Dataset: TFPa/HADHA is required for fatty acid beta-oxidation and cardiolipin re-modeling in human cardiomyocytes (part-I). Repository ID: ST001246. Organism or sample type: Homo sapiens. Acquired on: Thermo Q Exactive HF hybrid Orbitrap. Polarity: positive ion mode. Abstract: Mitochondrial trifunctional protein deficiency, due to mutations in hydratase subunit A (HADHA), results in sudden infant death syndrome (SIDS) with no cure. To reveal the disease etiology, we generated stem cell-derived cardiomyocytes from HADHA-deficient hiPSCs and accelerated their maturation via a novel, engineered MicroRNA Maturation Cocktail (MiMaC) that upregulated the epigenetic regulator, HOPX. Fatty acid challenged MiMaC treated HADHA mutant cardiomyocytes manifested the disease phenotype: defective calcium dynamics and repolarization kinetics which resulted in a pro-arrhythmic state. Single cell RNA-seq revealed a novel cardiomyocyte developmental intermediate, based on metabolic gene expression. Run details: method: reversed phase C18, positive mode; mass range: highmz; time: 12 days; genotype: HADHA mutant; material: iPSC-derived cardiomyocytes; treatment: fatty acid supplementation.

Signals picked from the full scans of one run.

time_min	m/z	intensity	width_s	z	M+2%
6.89	1689.1074	7.8e4	4	-	-
6.89	1691.1109	5.4e4	3	-	-
6.89	1444.2001	4.7e4	2	1	52
6.89	1452.2619	7.7e4	3	1	34
6.89	1262.1746	1.1e5	2	1	-
6.90	1293.8809	1.1e5	5	1	-
6.90	1313.1382	6.5e4	3	-	-
6.91	1289.1331	5.0e5	4	1	-
6.91	1315.8639	1.0e5	5	1	29
6.91	1246.1804	6.3e4	3	1	31
6.92	1314.2088	4.0e5	3	1	35
6.93	1264.1249	1.2e5	4	1	-
6.93	1337.8459	4.4e4	4	-	-
6.94	1288.1930	1.9e5	3	-	-
6.95	1289.2006	6.3e4	3	-	-
6.96	1315.1390	4.9e4	6	1	-
6.97	1213.7683	4.9e4	15	-	-
7.03	1216.7493	1.1e5	4	-	-
7.04	1217.7498	7.6e4	4	1	41
7.08	1220.3509	1.4e5	3	1	-
7.08	1315.1519	5.3e4	4	1	-
7.09	1316.0895	4.9e4	4	1	49
7.20	1672.3222	7.3e4	3	-	-
7.20	1693.2957	6.0e4	3	1	56
7.20	1635.3566	5.3e4	2	-	-
7.20	1266.5026	5.0e4	2	-	-
7.21	1667.3926	1.1e5	2	1	54
7.21	1678.4071	8.0e4	2	1	71
7.21	1671.3146	7.6e4	3	-	-
7.21	1595.2827	8.2e4	4	1	99
7.21	1673.3377	6.8e4	2	1	38
7.21	1240.9872	6.7e4	4	1	-
7.21	1642.3950	6.1e4	2	-	-
7.21	1265.9968	5.1e4	3	-	-
7.22	1710.3412	1.5e5	3	1	110
7.22	1317.0022	1.4e5	3	2	-
7.22	1681.3631	1.2e5	2	1	97
7.22	1649.3377	9.6e4	3	1	58
7.22	1811.4316	9.3e4	3	1	62
7.22	1644.2866	8.9e4	4	1	53
